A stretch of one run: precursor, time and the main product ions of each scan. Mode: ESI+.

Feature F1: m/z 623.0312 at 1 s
(172.8148; 8)
(204.9682; 6)
(206.9717; 6)
(268.9821; 8)
(289.9393; 6)
(292.9217; 6)
(309.9507; 10)
(329.0280; 8)
(329.9556; 16)
(331.9561; 13)
(332.9409; 7)
(349.9604; 7)
(351.9610; 5)
(352.9387; 9)
(353.9534; 9)
(373.9674; 5)
(393.9717; 13)
(395.9726; 6)
(413.9798; 9)
(415.9683; 19)
(416.9590; 9)
(427.9860; 9)
(434.9766; 10)
(455.9870; 21)
(456.9762; 8)
(457.9948; 10)
(465.8319; 8)
(475.9953; 25)
(477.9879; 42)
(540.0038; 69)
(541.0017; 15)
(542.0228; 6)
(558.0164; 31)
(586.6515; 8)
(618.1667; 7)
(623.0327; 100)

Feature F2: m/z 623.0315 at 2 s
(103.0055; 6)
(125.9894; 11)
(141.9825; 8)
(168.0102; 6)
(227.9212; 8)
(269.9369; 11)
(287.9401; 7)
(308.2551; 8)
(309.9578; 7)
(329.9651; 12)
(331.9594; 8)
(351.9626; 17)
(391.9803; 10)
(393.9702; 13)
(395.9684; 9)
(397.0134; 7)
(411.9770; 13)
(413.9773; 20)
(415.9649; 7)
(416.9615; 12)
(435.9930; 8)
(455.9902; 23)
(456.9766; 7)
(457.9791; 7)
(475.9877; 20)
(477.9895; 30)
(495.9958; 7)
(506.0143; 8)
(520.0082; 6)
(540.0081; 100)
(540.1207; 7)
(541.0107; 20)
(556.6455; 8)
(558.0162; 28)
(559.0132; 7)
(623.0314; 91)

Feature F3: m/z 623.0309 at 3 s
(238.8807; 9)
(289.9439; 13)
(290.0070; 9)
(290.9281; 7)
(309.9482; 8)
(325.9525; 9)
(331.9538; 13)
(353.9558; 6)
(354.9456; 11)
(393.9723; 18)
(394.9764; 11)
(395.9579; 7)
(400.1130; 9)
(413.9743; 16)
(414.9502; 8)
(415.9750; 10)
(416.9710; 7)
(428.9203; 9)
(455.9852; 13)
(457.9852; 7)
(475.9900; 20)
(477.9891; 14)
(478.9907; 17)
(487.4653; 8)
(495.9947; 11)
(519.9941; 14)
(540.0021; 100)
(541.0108; 13)
(558.0111; 33)
(623.0302; 56)

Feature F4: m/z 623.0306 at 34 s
(105.9842; 8)
(125.9910; 13)
(248.9790; 6)
(265.9425; 9)
(269.9242; 8)
(273.0301; 8)
(287.9502; 7)
(289.9438; 8)
(291.9505; 6)
(306.9442; 9)
(311.9468; 12)
(329.9576; 8)
(331.9531; 11)
(351.9572; 10)
(352.0218; 12)
(393.9693; 13)
(395.9612; 8)
(396.9619; 9)
(413.9827; 19)
(415.9733; 23)
(416.9562; 6)
(455.9893; 18)
(457.9879; 15)
(458.9826; 5)
(475.0110; 9)
(475.9951; 16)
(477.9840; 38)
(478.9936; 13)
(540.0062; 100)
(541.0061; 13)
(558.0197; 22)
(602.0287; 6)
(621.3528; 5)
(623.0311; 69)

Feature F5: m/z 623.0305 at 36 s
(103.0054; 8)
(188.0036; 8)
(207.0803; 8)
(224.9777; 9)
(229.9272; 10)
(229.9604; 10)
(239.9417; 8)
(248.9041; 8)
(248.9827; 8)
(269.9349; 15)
(289.9425; 16)
(309.9518; 8)
(311.9481; 11)
(314.9959; 8)
(326.9508; 9)
(331.9499; 12)
(333.9520; 7)
(353.9529; 16)
(374.9258; 8)
(393.9660; 15)
(394.9740; 10)
(395.9711; 9)
(413.9749; 22)
(415.9694; 14)
(443.9023; 8)
(455.9796; 21)
(457.9750; 15)
(475.9929; 26)
(477.9891; 31)
(478.9944; 26)
(496.9865; 8)
(540.0037; 100)
(541.0104; 18)
(558.0149; 38)
(620.9128; 9)
(623.0346; 73)

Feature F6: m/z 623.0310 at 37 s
(191.9546; 13)
(202.0397; 7)
(248.9230; 7)
(268.9245; 8)
(270.9409; 7)
(274.9419; 12)
(282.9194; 8)
(287.9398; 6)
(290.0014; 8)
(290.9314; 6)
(329.9667; 7)
(331.9567; 18)
(332.9353; 11)
(333.9465; 9)
(340.8732; 7)
(353.9612; 6)
(393.9721; 24)
(395.9673; 11)
(413.9758; 17)
(415.9735; 10)
(455.9950; 15)
(475.9937; 30)
(476.0667; 8)
(477.0018; 8)
(477.9864; 23)
(478.9893; 10)
(495.9908; 7)
(539.1003; 7)
(540.0046; 100)
(540.1023; 7)
(541.0031; 19)
(542.0026; 15)
(558.0144; 47)
(602.0429; 8)
(621.4209; 6)
(623.0327; 76)

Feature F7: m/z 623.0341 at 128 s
(131.0045; 8)
(167.0161; 7)
(196.9133; 8)
(202.9789; 7)
(212.9135; 8)
(227.9933; 8)
(247.9330; 8)
(250.9753; 7)
(264.9290; 8)
(269.9710; 8)
(289.9461; 9)
(308.9431; 13)
(309.9432; 9)
(345.0110; 7)
(353.9470; 7)
(359.9759; 7)
(371.9810; 15)
(372.1880; 8)
(391.9769; 13)
(393.9758; 9)
(413.9782; 25)
(415.9710; 12)
(455.9856; 10)
(475.9907; 22)
(477.9903; 26)
(478.0474; 11)
(478.9918; 7)
(525.8671; 8)
(530.7468; 8)
(540.0045; 80)
(541.0065; 13)
(547.1845; 8)
(554.7573; 8)
(558.0152; 24)
(621.5336; 9)
(623.0290; 100)

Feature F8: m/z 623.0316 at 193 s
(112.0462; 10)
(125.9940; 13)
(189.0847; 12)
(201.1310; 9)
(246.9200; 13)
(268.1647; 10)
(269.9366; 15)
(279.0842; 10)
(283.1737; 10)
(289.9408; 13)
(310.9976; 10)
(332.9577; 10)
(349.9594; 12)
(351.9579; 21)
(353.9535; 17)
(354.9398; 12)
(374.1042; 10)
(393.9769; 23)
(395.9714; 11)
(405.6671; 11)
(413.9749; 13)
(415.9739; 18)
(435.9871; 11)
(455.9878; 31)
(475.9939; 30)
(477.0011; 10)
(477.9867; 14)
(489.9746; 10)
(496.0020; 12)
(540.0070; 100)
(541.0073; 12)
(558.0172; 20)
(559.0281; 14)
(602.0091; 18)
(607.2440; 12)
(623.0339; 84)

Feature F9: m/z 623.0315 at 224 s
(63.0181; 15)
(86.0983; 29)
(127.9936; 13)
(233.1577; 13)
(245.0866; 15)
(268.9808; 12)
(269.9361; 14)
(287.1479; 14)
(289.9370; 14)
(311.9481; 14)
(320.1229; 14)
(329.9547; 13)
(336.9429; 12)
(353.9605; 14)
(390.1633; 12)
(391.9815; 14)
(393.9727; 28)
(395.9617; 14)
(397.7980; 12)
(399.0558; 12)
(402.1791; 13)
(413.2513; 15)
(415.9808; 12)
(433.2041; 15)
(442.7012; 12)
(455.9861; 36)
(475.9929; 36)
(477.9893; 47)
(525.6435; 13)
(540.0068; 73)
(541.0105; 28)
(558.0135; 32)
(576.2698; 13)
(602.0087; 13)
(621.3259; 13)
(623.0300; 100)

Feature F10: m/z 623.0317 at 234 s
(125.9910; 11)
(156.0428; 12)
(206.9630; 12)
(226.0762; 11)
(227.9241; 11)
(228.9757; 11)
(252.9377; 12)
(267.0522; 10)
(267.9496; 12)
(271.9275; 11)
(284.1276; 10)
(290.9343; 19)
(324.1281; 11)
(333.9525; 19)
(386.1685; 10)
(392.9323; 10)
(393.9676; 11)
(413.9683; 13)
(414.9779; 11)
(415.9724; 11)
(434.1022; 12)
(455.9896; 27)
(457.7499; 18)
(457.9854; 16)
(475.9894; 23)
(477.9923; 40)
(498.2413; 11)
(537.0757; 13)
(540.0023; 82)
(541.0225; 14)
(558.0162; 33)
(617.0897; 10)
(620.7889; 12)
(621.0128; 11)
(621.3063; 10)
(623.0284; 100)

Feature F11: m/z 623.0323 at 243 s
(143.1194; 12)
(145.0665; 10)
(149.0172; 10)
(150.0624; 9)
(151.0967; 9)
(171.9563; 10)
(175.1222; 10)
(248.7350; 9)
(269.1780; 12)
(270.9747; 10)
(272.7479; 10)
(289.9505; 13)
(295.0878; 13)
(309.9579; 11)
(312.1660; 11)
(331.9808; 10)
(334.2083; 10)
(351.9658; 23)
(352.9478; 13)
(354.9361; 12)
(393.9680; 22)
(413.9811; 10)
(415.9740; 11)
(428.1221; 10)
(455.9877; 31)
(459.9902; 9)
(475.9932; 45)
(477.9904; 31)
(478.9857; 13)
(539.4467; 10)
(540.0049; 98)
(541.0073; 21)
(542.0230; 10)
(558.0159; 48)
(559.0156; 13)
(623.0325; 100)

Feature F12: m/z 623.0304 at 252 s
(105.9822; 10)
(121.0032; 11)
(125.9932; 12)
(127.9914; 11)
(232.0542; 12)
(237.1020; 12)
(237.1540; 10)
(245.9712; 14)
(247.0167; 10)
(286.7607; 11)
(287.9511; 12)
(309.9606; 10)
(311.9500; 15)
(329.9627; 12)
(331.9710; 11)
(333.9520; 11)
(353.9557; 21)
(354.9445; 11)
(355.1119; 11)
(393.9667; 18)
(395.9750; 13)
(413.9773; 10)
(455.9895; 22)
(457.9834; 13)
(476.0025; 25)
(477.9871; 55)
(496.0166; 10)
(516.9432; 10)
(540.0049; 96)
(540.2039; 10)
(541.0151; 18)
(558.0165; 41)
(559.0212; 10)
(590.4809; 12)
(616.9716; 10)
(623.0306; 100)

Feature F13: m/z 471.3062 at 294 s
(83.0758; 14)
(85.0646; 10)
(98.9922; 13)
(99.0436; 15)
(112.9930; 12)
(122.1056; 14)
(123.1165; 48)
(124.0418; 13)
(125.0922; 15)
(136.0624; 12)
(145.0548; 14)
(154.1145; 14)
(162.0742; 25)
(163.0808; 14)
(202.1071; 98)
(202.1386; 15)
(212.1687; 12)
(212.9918; 13)
(228.1254; 16)
(243.9272; 11)
(244.8688; 12)
(247.0855; 12)
(284.1802; 13)
(291.9783; 13)
(309.0759; 12)
(309.8242; 11)
(324.2159; 64)
(324.8409; 16)
(331.1927; 27)
(332.2053; 14)
(343.0641; 11)
(369.1645; 11)
(371.2200; 100)
(372.2174; 10)
(373.2433; 10)
(471.3062; 17)

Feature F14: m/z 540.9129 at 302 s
(102.9025; 8)
(106.0681; 10)
(127.1113; 7)
(151.9750; 7)
(151.9922; 8)
(153.0028; 18)
(182.0728; 12)
(195.0737; 7)
(202.9533; 20)
(210.0676; 58)
(211.0732; 12)
(237.1019; 7)
(261.2692; 7)
(265.9522; 9)
(271.9636; 9)
(274.0295; 7)
(282.0874; 7)
(286.9290; 7)
(299.1028; 12)
(334.0664; 9)
(352.9480; 65)
(353.9506; 12)
(354.9453; 76)
(355.9465; 16)
(370.9655; 9)
(378.0243; 9)
(379.0346; 100)
(380.0359; 22)
(381.0284; 63)
(381.0938; 11)
(382.0310; 17)
(443.9442; 7)
(444.9331; 9)
(446.9229; 9)
(538.9111; 14)
(540.9153; 36)

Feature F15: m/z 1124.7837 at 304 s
(183.1243; 12)
(192.0730; 8)
(206.0890; 8)
(233.1305; 11)
(319.2155; 13)
(430.8037; 9)
(434.9520; 12)
(538.9243; 9)
(541.9241; 9)
(544.6671; 10)
(560.8840; 10)
(562.8861; 11)
(564.8975; 21)
(582.8779; 15)
(583.0101; 9)
(583.8762; 18)
(584.8785; 100)
(585.8851; 24)
(586.8752; 49)
(588.2563; 9)
(588.4009; 10)
(600.8584; 12)
(604.8704; 11)
(638.8430; 8)
(734.3923; 8)
(744.8205; 8)
(750.0704; 11)
(803.9603; 8)
(818.8408; 16)
(842.7788; 8)
(842.9635; 9)
(857.0115; 9)
(920.7893; 11)
(928.5870; 9)
(944.9897; 10)
(1011.9608; 12)

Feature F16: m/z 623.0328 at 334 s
(173.0778; 11)
(198.9071; 10)
(223.0172; 9)
(228.9848; 10)
(229.9785; 13)
(266.8348; 11)
(266.9387; 10)
(287.9503; 10)
(291.9545; 11)
(305.9595; 9)
(329.9446; 10)
(333.9393; 8)
(349.7940; 12)
(371.9670; 12)
(374.0271; 10)
(393.9746; 31)
(413.9745; 25)
(415.9741; 16)
(416.9426; 14)
(417.9620; 10)
(436.7447; 9)
(443.9276; 9)
(455.9879; 9)
(457.9802; 16)
(461.7268; 9)
(464.4731; 9)
(475.9883; 12)
(477.9860; 32)
(526.6513; 11)
(540.0078; 62)
(558.0113; 27)
(559.0104; 10)
(573.1577; 9)
(584.8910; 9)
(621.4160; 89)
(623.0328; 100)

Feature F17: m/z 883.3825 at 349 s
(154.0577; 12)
(163.0680; 11)
(164.9212; 9)
(168.9664; 13)
(283.0631; 10)
(295.0091; 9)
(297.1365; 10)
(298.1414; 9)
(395.0710; 9)
(431.1997; 7)
(433.9781; 9)
(448.9676; 16)
(453.1868; 100)
(453.2854; 12)
(454.1903; 36)
(455.1897; 9)
(497.0352; 12)
(511.4123; 10)
(512.0599; 8)
(563.2968; 10)
(570.1870; 9)
(571.0084; 8)
(571.3457; 8)
(603.0284; 8)
(606.5286; 10)
(619.5118; 8)
(637.8080; 12)
(669.0613; 7)
(701.1199; 9)
(730.0458; 8)
(739.1725; 8)
(750.1299; 10)
(792.9562; 10)
(800.9755; 10)
(807.0008; 9)
(844.8283; 8)

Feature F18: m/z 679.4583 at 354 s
(84.0771; 12)
(117.0907; 13)
(134.0710; 10)
(147.0749; 13)
(159.0770; 17)
(185.1310; 10)
(212.8931; 14)
(257.1153; 16)
(266.2246; 10)
(283.0665; 10)
(294.8248; 8)
(334.2045; 10)
(335.2191; 8)
(340.2788; 10)
(365.0814; 8)
(381.1847; 9)
(429.9623; 9)
(436.9814; 14)
(437.1888; 26)
(438.1790; 10)
(439.1907; 8)
(475.0674; 11)
(505.2231; 8)
(516.7714; 10)
(527.0938; 12)
(557.3116; 10)
(573.1766; 10)
(585.0350; 8)
(585.2034; 10)
(586.8780; 10)
(612.3487; 12)
(622.0329; 15)
(622.4841; 10)
(652.2722; 8)
(675.1011; 10)
(679.4584; 100)

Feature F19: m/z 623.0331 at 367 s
(125.9887; 19)
(137.8862; 14)
(168.1044; 18)
(189.1282; 21)
(204.9701; 21)
(224.9359; 17)
(243.0244; 19)
(245.1145; 15)
(251.9491; 18)
(283.9969; 13)
(331.9613; 17)
(333.9645; 16)
(352.9611; 17)
(353.9616; 17)
(379.8777; 16)
(393.9731; 25)
(395.9604; 16)
(408.6670; 13)
(413.9799; 26)
(414.9558; 14)
(428.2533; 18)
(437.1892; 65)
(438.1869; 34)
(438.2204; 25)
(452.3392; 16)
(455.9850; 18)
(462.9319; 18)
(468.2548; 17)
(477.9905; 21)
(493.6992; 13)
(540.0036; 84)
(541.0078; 20)
(542.0082; 16)
(558.0154; 24)
(590.9153; 18)
(623.0327; 100)

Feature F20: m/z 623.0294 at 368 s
(73.0574; 13)
(103.9922; 12)
(154.0231; 13)
(188.0105; 13)
(204.9688; 15)
(208.1438; 15)
(241.1316; 15)
(256.8730; 13)
(289.9402; 12)
(290.9224; 18)
(291.9339; 14)
(297.0096; 13)
(309.9489; 22)
(310.9586; 16)
(329.9624; 15)
(340.8692; 12)
(372.9397; 14)
(393.9747; 34)
(395.9800; 14)
(413.9117; 13)
(413.9863; 19)
(437.1929; 43)
(455.9846; 31)
(457.9779; 16)
(475.9912; 27)
(477.9867; 42)
(478.9788; 13)
(519.3319; 12)
(540.0013; 77)
(540.0950; 13)
(541.0194; 19)
(558.0123; 52)
(558.0455; 20)
(559.0082; 13)
(621.2396; 13)
(623.0308; 100)

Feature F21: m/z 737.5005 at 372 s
(100.9499; 16)
(117.0886; 15)
(149.0099; 15)
(151.0038; 10)
(155.0346; 16)
(164.0061; 12)
(184.0727; 15)
(202.1245; 12)
(205.0032; 11)
(234.1636; 15)
(234.8363; 9)
(272.1606; 9)
(313.2733; 9)
(325.1420; 12)
(333.0936; 11)
(367.7909; 10)
(413.3502; 14)
(415.2068; 9)
(437.1938; 98)
(437.2427; 10)
(437.2536; 18)
(438.1963; 93)
(439.1993; 27)
(491.2779; 13)
(526.7153; 10)
(529.8817; 10)
(571.0421; 11)
(644.0128; 17)
(645.0076; 11)
(645.1238; 11)
(646.9775; 10)
(661.1771; 10)
(697.4828; 12)
(719.2319; 11)
(724.5032; 14)
(737.5032; 100)

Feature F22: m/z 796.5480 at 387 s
(56.9961; 35)
(118.0930; 40)
(133.0648; 24)
(151.0038; 41)
(161.0184; 20)
(184.0751; 18)
(199.0025; 25)
(251.0508; 22)
(282.2812; 43)
(317.0067; 18)
(321.3179; 33)
(329.8544; 25)
(351.1003; 30)
(398.8852; 23)
(405.2027; 35)
(431.2040; 22)
(437.1894; 24)
(440.3998; 21)
(500.2715; 20)
(553.4143; 24)
(611.2442; 18)
(611.2869; 24)
(612.2733; 26)
(618.2709; 25)
(625.1058; 19)
(652.9833; 22)
(656.3148; 18)
(661.0134; 19)
(672.9957; 20)
(692.9489; 32)
(732.3145; 18)
(758.9925; 25)
(769.1412; 19)
(792.5905; 22)
(794.5864; 18)
(796.5496; 100)

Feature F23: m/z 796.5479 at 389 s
(123.0013; 49)
(173.0894; 45)
(202.1076; 55)
(225.1478; 36)
(298.0249; 46)
(319.9441; 36)
(333.0682; 34)
(366.1801; 38)
(371.1572; 37)
(381.1073; 35)
(391.0593; 44)
(397.2157; 50)
(409.1940; 34)
(421.2319; 35)
(461.2069; 32)
(471.1504; 45)
(473.1934; 68)
(482.0689; 37)
(483.2524; 48)
(486.2372; 33)
(516.2431; 36)
(522.2518; 98)
(527.3360; 37)
(612.2360; 34)
(639.2853; 39)
(708.5775; 33)
(709.1915; 35)
(738.0333; 44)
(773.1545; 32)
(790.6244; 34)
(793.3768; 37)
(793.4888; 42)
(794.2112; 38)
(794.3289; 37)
(794.5250; 40)
(796.5566; 100)

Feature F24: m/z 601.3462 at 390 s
(95.0819; 4)
(97.1007; 4)
(121.1017; 4)
(136.1181; 4)
(153.1217; 5)
(221.1569; 5)
(229.0751; 5)
(234.0267; 4)
(282.2812; 9)
(282.3146; 4)
(284.2872; 4)
(295.0639; 4)
(300.2872; 7)
(301.1731; 4)
(319.3470; 5)
(321.2502; 4)
(322.1345; 5)
(322.2672; 24)
(323.0592; 4)
(323.1591; 100)
(323.2786; 7)
(324.1623; 28)
(324.2393; 5)
(325.1662; 6)
(342.1774; 4)
(368.1646; 4)
(386.1805; 5)
(405.2547; 4)
(423.0330; 5)
(423.2538; 4)
(463.2702; 4)
(483.2510; 9)
(519.3052; 4)
(542.3295; 8)
(543.3166; 7)
(599.4608; 4)

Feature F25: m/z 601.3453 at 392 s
(79.0563; 7)
(88.9111; 9)
(169.0854; 8)
(221.2249; 7)
(252.3123; 9)
(254.1628; 9)
(264.0916; 8)
(282.2791; 22)
(282.3128; 8)
(283.0399; 7)
(288.2270; 9)
(300.2853; 14)
(300.9420; 7)
(302.1744; 6)
(302.9455; 7)
(317.6866; 8)
(321.1532; 8)
(321.2396; 6)
(322.2687; 31)
(323.1592; 100)
(324.1635; 18)
(325.1695; 6)
(339.2875; 8)
(340.2900; 13)
(346.9151; 8)
(364.2427; 6)
(371.1648; 7)
(375.1006; 7)
(389.1864; 8)
(429.2910; 9)
(442.3004; 7)
(465.1161; 8)
(482.2085; 6)
(507.3435; 6)
(520.3386; 7)
(541.1008; 6)

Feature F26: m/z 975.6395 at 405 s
(104.1063; 27)
(105.1101; 8)
(184.0733; 8)
(184.1019; 5)
(185.0793; 5)
(239.0895; 5)
(313.2695; 5)
(379.1923; 5)
(384.8336; 5)
(394.2258; 6)
(421.3417; 5)
(435.2958; 6)
(436.2669; 5)
(436.3042; 5)
(439.0448; 5)
(451.0464; 6)
(454.0912; 5)
(455.2975; 11)
(459.2419; 5)
(478.3390; 7)
(488.4924; 7)
(496.3380; 100)
(497.3419; 25)
(498.2537; 5)
(498.3498; 7)
(499.2579; 6)
(502.2922; 5)
(518.3182; 52)
(519.3203; 12)
(520.3250; 10)
(524.2815; 13)
(546.2564; 6)
(708.4075; 5)
(752.0474; 6)
(857.0342; 6)
(958.4313; 5)

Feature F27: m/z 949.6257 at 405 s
(73.9675; 8)
(104.1065; 10)
(184.0784; 7)
(207.9995; 6)
(300.2904; 12)
(313.2589; 8)
(325.2421; 8)
(339.2967; 8)
(413.2730; 7)
(416.7232; 11)
(419.2511; 7)
(462.3162; 7)
(478.3454; 6)
(479.3339; 7)
(481.3311; 6)
(494.3134; 8)
(494.4146; 7)
(496.3423; 100)
(497.3421; 38)
(498.2515; 16)
(498.3416; 7)
(498.4277; 7)
(499.3423; 8)
(501.1875; 8)
(502.3095; 7)
(518.2725; 7)
(518.3262; 18)
(519.3305; 7)
(535.3036; 6)
(577.5106; 7)
(609.0278; 7)
(625.1103; 6)
(674.3005; 9)
(688.1636; 7)
(727.4377; 6)
(871.3100; 7)

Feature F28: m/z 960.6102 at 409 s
(146.1842; 2)
(155.0086; 1)
(198.0536; 1)
(207.1244; 2)
(216.0654; 2)
(261.1536; 2)
(266.2506; 1)
(300.7488; 1)
(308.2986; 3)
(310.3176; 2)
(336.1989; 1)
(339.1577; 1)
(339.2883; 36)
(339.3466; 1)
(340.2926; 9)
(346.2858; 2)
(355.2580; 2)
(378.7938; 1)
(419.2560; 5)
(420.2482; 1)
(441.2427; 1)
(456.2924; 1)
(462.2955; 23)
(463.3026; 6)
(464.3041; 4)
(477.4793; 1)
(480.3080; 100)
(481.3112; 34)
(482.3089; 5)
(496.3442; 1)
(502.2904; 2)
(518.2863; 2)
(524.2701; 2)
(534.2418; 1)
(597.4734; 1)
(617.2183; 1)

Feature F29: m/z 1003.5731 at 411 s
(167.9860; 10)
(184.0813; 8)
(185.0711; 6)
(284.1714; 8)
(328.1058; 8)
(339.2840; 13)
(340.3025; 8)
(395.3514; 10)
(459.1974; 8)
(459.2452; 7)
(460.2458; 6)
(463.2182; 13)
(467.2062; 7)
(480.3075; 14)
(480.3464; 8)
(481.3156; 12)
(482.4093; 9)
(486.3336; 8)
(496.3446; 7)
(497.3547; 7)
(502.2987; 7)
(503.2946; 15)
(522.3523; 21)
(523.3559; 12)
(524.2702; 100)
(524.3563; 9)
(525.2722; 33)
(526.2857; 10)
(528.3131; 8)
(529.3052; 7)
(566.2591; 7)
(589.4913; 9)
(612.1916; 9)
(673.1763; 9)
(938.5236; 9)
(960.5009; 6)

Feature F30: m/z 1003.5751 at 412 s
(104.1099; 18)
(184.0719; 12)
(200.1033; 10)
(209.8961; 12)
(254.9716; 12)
(307.1185; 10)
(337.0962; 11)
(365.2829; 13)
(379.4481; 10)
(445.2711; 10)
(459.2494; 10)
(464.2333; 16)
(473.4831; 12)
(480.3085; 14)
(482.3699; 12)
(491.1500; 12)
(502.3033; 17)
(504.3277; 15)
(518.3232; 17)
(520.3361; 13)
(522.3549; 81)
(523.3580; 35)
(524.2712; 100)
(525.2815; 17)
(526.2753; 16)
(546.3384; 10)
(549.2230; 18)
(591.4861; 10)
(634.9500; 11)
(644.2555; 14)
(729.1816; 11)
(745.3795; 16)
(930.4476; 11)
(943.9675; 12)
(1000.9186; 11)
(1003.5720; 10)

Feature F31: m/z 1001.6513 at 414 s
(104.1119; 12)
(173.0893; 7)
(179.9824; 10)
(304.9969; 8)
(312.1657; 7)
(314.6960; 11)
(315.1440; 8)
(371.1645; 6)
(407.1655; 7)
(444.4720; 8)
(463.2099; 6)
(473.1541; 8)
(475.1712; 8)
(477.2794; 8)
(480.2502; 6)
(480.3068; 6)
(502.2843; 9)
(503.2679; 8)
(504.3298; 8)
(518.3314; 7)
(522.3554; 100)
(523.3593; 37)
(524.2772; 13)
(525.2563; 10)
(526.3500; 10)
(541.3269; 7)
(544.3399; 8)
(585.5687; 6)
(587.2487; 8)
(630.9887; 7)
(642.1830; 7)
(724.4705; 7)
(802.5007; 6)
(809.5494; 6)
(917.9137; 6)
(944.0300; 6)

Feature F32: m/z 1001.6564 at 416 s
(104.1099; 10)
(182.1061; 9)
(185.0634; 10)
(203.9201; 13)
(215.1323; 9)
(215.9319; 12)
(219.2777; 12)
(271.0334; 12)
(322.1842; 10)
(337.2823; 11)
(339.3627; 12)
(354.9433; 16)
(367.3067; 9)
(376.2425; 9)
(463.2122; 15)
(464.2246; 10)
(472.2812; 10)
(480.3200; 9)
(520.2885; 13)
(522.3549; 100)
(523.0535; 9)
(523.3546; 32)
(524.2720; 41)
(524.3588; 16)
(525.2742; 18)
(525.2846; 10)
(525.3589; 11)
(532.3276; 10)
(578.3279; 11)
(602.3013; 11)
(738.4270; 10)
(756.1854; 10)
(864.7158; 10)
(878.0122; 11)
(963.0341; 11)
(998.6617; 11)

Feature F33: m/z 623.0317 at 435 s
(116.0732; 16)
(123.9952; 17)
(155.1575; 15)
(184.0742; 15)
(189.0899; 14)
(197.1084; 19)
(223.1031; 17)
(227.9259; 17)
(232.9846; 14)
(244.1226; 17)
(267.9402; 18)
(288.9324; 14)
(316.1893; 16)
(328.9233; 16)
(331.9498; 17)
(333.2347; 14)
(394.0284; 15)
(404.8462; 14)
(410.3684; 19)
(413.9728; 22)
(414.9759; 17)
(415.9725; 26)
(455.9859; 35)
(477.0187; 16)
(477.9864; 24)
(483.3129; 16)
(487.8246; 16)
(493.9862; 15)
(540.0081; 100)
(541.0030; 15)
(548.8777; 15)
(558.0133; 26)
(589.5436; 15)
(616.7784; 15)
(621.4078; 15)
(623.0297; 86)

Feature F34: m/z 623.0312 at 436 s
(121.0665; 13)
(184.0767; 20)
(214.1594; 13)
(228.0830; 12)
(229.2012; 12)
(244.9463; 16)
(246.9789; 12)
(260.9960; 11)
(311.9478; 15)
(317.2123; 11)
(321.2360; 11)
(322.2589; 13)
(329.2369; 12)
(331.9504; 24)
(333.9616; 12)
(337.3550; 13)
(353.9529; 27)
(393.9713; 16)
(394.9746; 20)
(428.3765; 11)
(433.0672; 14)
(455.9855; 18)
(471.0806; 12)
(475.9887; 14)
(477.9854; 32)
(478.9869; 17)
(494.0046; 13)
(495.9959; 11)
(498.2544; 13)
(511.0209; 13)
(540.0049; 68)
(540.1012; 13)
(541.0009; 18)
(558.0182; 31)
(621.0461; 12)
(623.0297; 100)

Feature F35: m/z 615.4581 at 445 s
(95.0877; 7)
(109.0305; 7)
(114.8622; 7)
(121.0666; 9)
(134.0940; 11)
(139.1168; 7)
(160.0361; 8)
(184.0885; 8)
(186.0789; 9)
(202.1075; 8)
(210.9687; 7)
(234.1026; 8)
(243.2868; 11)
(247.1385; 11)
(251.2366; 7)
(282.9963; 8)
(287.1682; 10)
(293.9687; 7)
(302.1432; 8)
(308.9395; 7)
(313.9948; 7)
(315.2006; 7)
(319.2243; 100)
(319.2596; 13)
(320.2243; 37)
(323.2449; 7)
(341.2806; 7)
(356.3379; 7)
(363.3364; 10)
(396.1465; 7)
(487.2149; 8)
(506.3630; 7)
(522.0720; 8)
(558.2694; 7)
(571.2366; 8)
(599.2756; 8)

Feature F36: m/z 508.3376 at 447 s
(79.0528; 32)
(98.9863; 36)
(100.0631; 28)
(107.0840; 29)
(109.1053; 27)
(113.0987; 45)
(123.1160; 54)
(136.0509; 43)
(149.0244; 27)
(151.9825; 26)
(166.9879; 28)
(171.0615; 44)
(177.1669; 38)
(184.0710; 38)
(209.0360; 25)
(216.8854; 26)
(240.0374; 33)
(278.1386; 31)
(312.2890; 34)
(313.1960; 32)
(317.2121; 33)
(319.2369; 52)
(328.9995; 28)
(336.3297; 31)
(341.2148; 26)
(345.1956; 36)
(348.8951; 41)
(359.2333; 28)
(367.3157; 100)
(368.3206; 29)
(381.1772; 34)
(420.2371; 26)
(452.2552; 26)
(464.2763; 65)
(483.1476; 26)
(506.4038; 32)

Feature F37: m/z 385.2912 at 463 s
(68.0853; 11)
(76.8764; 8)
(86.0572; 14)
(97.0674; 15)
(108.0923; 8)
(112.0820; 10)
(151.0600; 11)
(171.9120; 11)
(177.1642; 9)
(199.0951; 11)
(202.0963; 10)
(206.1889; 10)
(211.1421; 9)
(227.1387; 6)
(238.2482; 8)
(245.1520; 11)
(282.2796; 8)
(283.2172; 8)
(298.1862; 11)
(307.2997; 8)
(310.3073; 5)
(324.3217; 18)
(325.3303; 14)
(331.2206; 10)
(341.1929; 8)
(347.3040; 5)
(382.8750; 10)
(383.1318; 9)
(383.3808; 9)
(385.2932; 100)

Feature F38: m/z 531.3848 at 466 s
(79.0775; 14)
(109.1031; 9)
(119.0866; 9)
(135.1226; 10)
(137.0461; 23)
(137.0961; 12)
(141.0932; 12)
(162.0314; 13)
(162.0820; 13)
(172.1308; 9)
(173.1364; 11)
(180.9571; 9)
(191.0962; 11)
(202.1131; 13)
(218.7952; 9)
(220.1380; 10)
(221.1301; 9)
(230.9774; 10)
(233.0848; 9)
(235.1378; 9)
(259.2361; 9)
(260.1330; 9)
(285.1002; 11)
(298.1551; 11)
(321.2358; 11)
(337.2019; 11)
(343.2267; 9)
(346.1747; 11)
(350.2067; 9)
(365.1931; 9)
(367.2876; 12)
(386.2974; 10)
(460.2201; 11)
(510.3160; 9)
(526.1904; 9)
(531.3820; 100)

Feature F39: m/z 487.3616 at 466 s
(95.0896; 12)
(105.9719; 13)
(119.0931; 15)
(126.0557; 14)
(131.0067; 16)
(142.0819; 12)
(145.0520; 9)
(193.0798; 10)
(201.0293; 14)
(209.1306; 9)
(212.1194; 9)
(217.0785; 12)
(228.1252; 10)
(243.0183; 13)
(259.0985; 15)
(277.2174; 10)
(287.1176; 13)
(311.1761; 12)
(321.2322; 10)
(343.2069; 10)
(344.2284; 10)
(371.1569; 14)
(388.1985; 14)
(392.1604; 12)
(395.1579; 8)
(406.1553; 8)
(411.1382; 7)
(413.1640; 9)
(429.1671; 6)
(433.3157; 8)
(448.3487; 12)
(478.9312; 8)
(487.3594; 100)

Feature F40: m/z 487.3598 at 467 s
(161.0587; 8)
(166.0258; 6)
(197.0303; 14)
(202.1102; 7)
(207.0631; 11)
(227.0905; 13)
(242.2874; 7)
(244.0730; 6)
(251.1010; 6)
(297.1570; 7)
(300.1974; 7)
(312.1727; 6)
(313.3644; 4)
(316.0021; 5)
(320.8047; 4)
(321.2413; 10)
(322.2315; 6)
(343.2282; 7)
(355.2129; 7)
(357.2539; 8)
(381.1185; 5)
(381.1496; 8)
(415.1704; 11)
(418.7871; 8)
(441.9986; 6)
(448.2054; 12)
(464.3529; 9)
(487.3604; 100)

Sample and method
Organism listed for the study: Homo sapiens
Mass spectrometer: maXis
Preparation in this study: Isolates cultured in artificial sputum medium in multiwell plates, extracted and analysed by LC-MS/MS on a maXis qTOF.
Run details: material: culture; medium: artificial sputum medium
Dataset: CF Strains ASM Media
Keywords: Cystic Fibrosis, isolates, pathogen
Repository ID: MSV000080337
